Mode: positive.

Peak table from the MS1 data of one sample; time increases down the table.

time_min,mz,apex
2.67,469.252,4.6e3
2.67,647.940,4.4e3
2.68,397.225,1.0e4
2.68,272.933,8.3e3
2.68,687.319,6.5e3
2.68,231.904,6.1e3
2.68,648.148,4.1e3
2.68,578.059,3.5e3
2.68,577.809,3.1e3
2.68,272.186,1.7e4
2.68,397.479,9.3e3
2.68,529.300,7.9e3
2.68,282.903,4.1e3
2.68,578.310,3.7e3
2.68,496.513,3.6e3
2.68,433.196,3.5e3
2.68,496.266,3.4e3
2.68,668.350,3.1e3
2.69,272.183,1.9e4
2.69,446.240,1.5e4
2.69,417.450,1.3e4
2.69,417.700,1.1e4
2.69,556.264,8.8e3
2.69,445.905,8.7e3
2.69,814.921,7.1e3
2.69,126.990,5.0e3
2.69,499.293,4.7e3
2.69,336.193,4.3e3
2.69,672.351,4.1e3
2.69,683.018,1.7e4
2.69,522.253,7.9e3
2.69,537.612,4.3e3
2.69,446.738,3.7e3
2.69,409.723,3.4e3
2.70,147.091,1.5e4
2.70,215.125,1.3e4
2.70,554.037,8.0e3
2.70,522.006,5.7e3
2.70,554.286,5.7e3
2.70,738.046,3.3e3
2.70,378.877,3.1e3
2.70,572.324,6.9e3
2.70,177.949,6.0e3
2.70,330.203,5.6e3
2.70,373.842,4.2e3
2.70,345.186,3.7e3
2.70,759.171,3.6e3
2.70,207.124,3.5e3
2.71,218.148,6.4e3
2.71,352.706,6.0e3
2.71,646.595,4.5e3
2.71,607.835,4.2e3
2.71,758.771,4.2e3
2.71,429.499,3.6e3
2.71,573.000,3.5e3
2.72,481.258,3.9e3
2.72,389.825,3.6e3
2.72,567.955,3.5e3
2.72,557.779,3.1e3
2.72,430.265,1.7e4
2.72,512.257,1.5e4
2.72,521.244,1.2e4
2.72,520.993,1.1e4
2.72,551.630,1.0e4
2.72,565.268,9.8e3
2.72,694.657,5.6e3
2.72,512.515,5.4e3
2.72,416.996,5.4e3
2.72,668.361,5.3e3
2.72,564.274,3.3e3
2.72,449.237,3.2e3
2.72,605.329,3.2e3
2.73,403.232,1.2e4
2.73,534.887,1.1e4
2.73,505.932,9.1e3
2.73,395.713,7.9e3
2.73,516.305,7.2e3
2.73,535.287,5.3e3
2.73,668.102,3.9e3
2.73,583.698,3.5e3
2.73,517.262,3.3e3
2.73,622.795,1.1e4
2.73,535.086,7.5e3
2.73,421.752,3.5e3
2.73,428.185,3.1e3
2.74,591.809,8.0e3
2.74,478.483,7.3e3
2.74,413.881,5.9e3
2.74,426.961,5.7e3
2.74,494.927,5.2e3
2.74,478.734,4.6e3
2.74,407.524,4.4e3
2.74,396.209,3.7e3
2.74,478.238,9.2e3
2.74,447.565,9.1e3
2.74,568.943,5.0e3
2.74,637.647,3.1e3
2.75,538.783,1.3e4
2.75,538.532,1.1e4
2.75,431.232,5.1e3
2.75,522.777,3.9e3
2.75,539.288,3.3e3
2.75,511.883,3.2e3
2.75,300.199,1.9e4
2.75,415.254,1.0e4
2.75,400.772,8.3e3
2.75,422.755,3.9e3
2.75,453.206,3.0e3
2.76,360.238,6.0e3
2.76,517.276,4.0e3
2.76,499.272,3.9e3
2.76,301.073,3.3e3
2.76,343.127,9.8e3
2.76,343.538,6.4e3
2.76,345.693,5.4e3
2.76,255.010,3.6e3
2.76,346.201,3.1e3
2.77,201.120,4.0e3
2.77,403.252,3.6e3
2.78,593.328,1.7e4
2.78,248.220,1.2e4
2.78,571.218,8.9e3
2.78,381.148,8.7e3
2.78,446.261,8.7e3
2.78,356.683,6.1e3
2.78,502.596,5.8e3
2.78,381.489,5.6e3
2.78,815.423,4.5e3
2.78,359.658,4.2e3
2.78,397.586,4.2e3
2.78,427.188,3.1e3
2.78,756.040,3.1e3
2.78,831.387,3.1e3
2.78,511.299,3.1e3
2.78,443.824,2.0e4
2.78,554.273,1.9e4
2.78,644.989,1.7e4
2.78,369.857,1.3e4
2.78,552.247,1.1e4
2.78,663.882,1.1e4
2.78,444.027,1.0e4
2.78,369.689,9.9e3
2.78,408.215,8.3e3
2.78,563.761,6.0e3
2.78,738.695,6.0e3
2.78,563.228,4.5e3
2.78,395.679,3.7e3
2.78,738.370,3.3e3
2.78,451.015,3.3e3
2.78,370.193,3.1e3
2.79,726.031,1.7e4
2.79,554.027,1.2e4
2.79,617.646,1.1e4
2.79,639.626,1.0e4
2.79,554.770,7.5e3
2.79,630.294,7.3e3
2.79,473.224,7.0e3
2.79,451.216,5.9e3
2.79,545.030,5.3e3
2.79,441.788,5.2e3
2.79,925.961,5.1e3
2.79,472.975,4.9e3
2.79,455.573,4.9e3
2.79,544.776,4.4e3
2.79,570.258,4.1e3
2.79,493.732,3.6e3
2.79,564.012,3.2e3
2.79,936.948,3.2e3
2.79,615.302,4.6e3
2.80,457.199,9.2e3
2.80,589.782,5.7e3
2.80,794.933,4.1e3
2.80,568.047,4.0e3
2.80,537.286,3.8e3
2.80,495.766,3.5e3
2.80,567.795,3.2e3
2.80,462.252,1.5e4
2.80,590.032,6.1e3
2.80,522.633,4.9e3
2.80,250.605,4.9e3
2.80,544.616,3.8e3
2.80,533.787,3.5e3
2.80,689.857,3.1e3
2.81,640.144,5.7e3
2.81,799.717,5.2e3
2.81,609.531,3.7e3
2.81,618.454,3.3e3
2.81,525.527,3.2e3
2.81,618.293,5.3e3
2.81,529.627,5.2e3
2.81,743.393,4.7e3
2.81,800.711,3.0e3
2.82,405.690,5.1e3
2.82,391.174,4.7e3
2.82,609.783,4.4e3
2.82,618.127,3.8e3
2.82,270.794,3.4e3
2.82,278.027,3.0e3
2.82,772.414,6.3e3
2.82,783.876,6.1e3
2.82,177.951,5.9e3
2.82,578.637,4.0e3
2.82,771.426,3.9e3
2.83,561.327,5.2e3
2.83,574.059,4.7e3
2.83,573.803,4.3e3
2.83,460.212,4.1e3
2.83,535.568,4.0e3
2.83,776.742,3.4e3
2.83,649.139,3.2e3
2.83,460.414,3.1e3
2.83,721.268,6.0e3
2.83,721.779,4.6e3
2.83,512.609,4.5e3
2.83,493.277,4.2e3
2.83,512.951,4.1e3
2.83,647.449,3.2e3
2.84,538.333,1.7e4
2.84,747.908,1.3e4
2.84,682.363,6.7e3
2.84,529.332,6.4e3
2.84,459.276,5.4e3
2.84,619.310,5.4e3
2.84,488.224,5.0e3
2.84,488.471,4.9e3
2.84,384.196,4.5e3
2.84,740.245,3.6e3
2.84,649.130,3.3e3
2.84,471.941,3.2e3
2.84,407.240,5.9e3
2.84,376.564,4.5e3
2.84,717.833,4.4e3
2.84,585.808,4.1e3
2.84,691.659,3.5e3
2.84,329.132,3.2e3
2.84,647.617,3.2e3
2.85,619.316,5.9e3
2.85,717.822,4.9e3
2.85,704.343,4.7e3
2.85,451.740,3.8e3
2.85,514.276,3.7e3
2.85,441.269,3.3e3
2.85,376.893,3.1e3
2.85,718.161,1.1e4
2.85,513.610,1.0e4
2.85,717.992,8.6e3
2.85,272.936,7.6e3
2.85,231.907,6.2e3
2.85,861.794,4.3e3
2.85,861.389,4.2e3
2.85,615.860,4.1e3
2.85,615.996,3.9e3
2.85,423.224,3.3e3
2.86,615.710,7.8e3
2.86,718.492,6.2e3
2.86,615.851,5.8e3
2.86,861.590,5.3e3
2.86,615.567,5.1e3
2.86,624.322,3.9e3
2.86,722.826,3.3e3
2.86,255.010,3.2e3
2.86,861.989,3.1e3
2.86,392.943,1.3e4
2.86,554.265,1.3e4
2.86,579.593,1.2e4
2.86,434.946,1.0e4
2.86,435.197,8.3e3
2.86,518.266,7.5e3
2.86,388.443,7.0e3
2.86,536.241,5.4e3
2.86,784.875,5.0e3
2.86,176.556,4.2e3
2.86,861.779,3.7e3
2.86,616.004,3.7e3
2.86,444.435,3.6e3
2.86,678.621,3.3e3
2.86,518.928,3.2e3
2.87,565.608,1.6e4
2.87,469.998,1.2e4
2.87,279.089,8.0e3
2.87,388.950,6.2e3
2.87,491.504,5.9e3
2.87,622.596,5.8e3
2.87,388.695,5.3e3
2.87,314.485,5.1e3
2.87,498.679,4.1e3
2.87,498.276,3.7e3
2.87,566.607,3.5e3
2.87,594.949,3.3e3
2.87,444.684,3.1e3
2.87,625.665,9.4e3
2.87,749.172,8.3e3
2.87,632.801,7.6e3
2.87,749.002,6.8e3
2.87,502.952,6.4e3
2.87,581.315,6.2e3
2.87,322.351,6.0e3
2.87,531.252,5.9e3
2.87,470.255,5.4e3
2.87,322.555,5.4e3
2.87,412.179,5.2e3
2.87,726.386,5.1e3
2.87,498.475,4.9e3
2.87,398.691,4.7e3
2.87,398.943,4.4e3
2.87,642.150,4.4e3
2.87,416.225,4.1e3
2.87,898.796,3.4e3
2.87,322.756,3.1e3
2.87,478.993,3.1e3
2.87,726.641,3.1e3
2.88,830.082,1.1e4
2.88,520.806,1.1e4
2.88,632.552,1.0e4
2.88,436.663,7.8e3
2.88,499.596,7.5e3
2.88,642.290,6.7e3
2.88,804.369,5.7e3
2.88,648.502,5.7e3
2.88,549.231,5.7e3
2.88,506.244,5.5e3
2.88,604.659,5.2e3
2.88,581.518,4.7e3
2.88,642.436,4.6e3
2.88,796.379,4.4e3
2.88,642.575,4.2e3
2.88,547.319,4.0e3
2.88,412.426,3.9e3
2.88,618.565,3.9e3
2.88,774.718,3.8e3
2.88,843.068,3.8e3
2.88,403.443,3.7e3
2.88,633.047,3.5e3
2.88,899.000,3.5e3
2.88,618.311,3.3e3
2.88,898.598,3.0e3
2.89,282.903,3.4e3
2.89,810.122,3.4e3
2.89,256.954,3.0e3
2.89,468.428,3.0e3
2.89,648.305,4.1e3
2.89,695.342,3.8e3
2.89,648.700,3.5e3
2.89,562.632,3.3e3
2.90,500.280,1.2e4
2.90,513.601,9.0e3
2.90,503.888,7.8e3
2.90,490.033,7.3e3
2.90,503.688,5.6e3
2.90,504.092,5.5e3
2.90,769.896,5.5e3
2.90,652.705,5.2e3
2.90,126.993,4.5e3
2.90,725.705,4.0e3
2.90,685.916,4.0e3
2.90,346.506,3.2e3
2.90,445.262,1.0e4
2.90,706.880,9.5e3
2.90,489.784,5.9e3
2.90,706.624,4.8e3
2.90,685.715,3.9e3
2.90,629.609,3.8e3
2.90,504.293,3.7e3
2.91,525.286,1.5e4
2.91,445.005,1.0e4
2.91,593.003,3.6e3
2.91,423.257,1.4e4
2.91,272.933,8.2e3
2.91,583.794,4.3e3
2.91,503.304,3.7e3
2.91,295.159,3.4e3
2.91,460.270,3.0e3
2.92,577.298,1.4e4
2.92,302.206,4.4e3
2.92,308.126,7.7e3
2.92,257.975,5.3e3
2.92,603.994,3.1e3
2.93,627.676,1.3e4
2.93,331.650,1.1e4
2.93,218.151,6.6e3
2.93,480.498,4.5e3
2.93,304.211,4.0e3
2.93,301.078,3.4e3
2.93,462.971,7.1e3
2.93,471.759,6.4e3
2.93,616.958,4.9e3
2.93,906.454,4.7e3
2.93,471.906,3.7e3
2.94,441.271,1.3e4
2.94,463.226,7.8e3
2.94,505.266,7.3e3
2.94,605.324,6.5e3
2.94,528.789,6.2e3
2.94,532.618,4.3e3
2.94,621.838,1.3e4
2.94,564.325,8.6e3
2.94,661.322,7.8e3
2.94,520.733,7.0e3
2.94,515.803,6.7e3
2.94,520.485,6.5e3
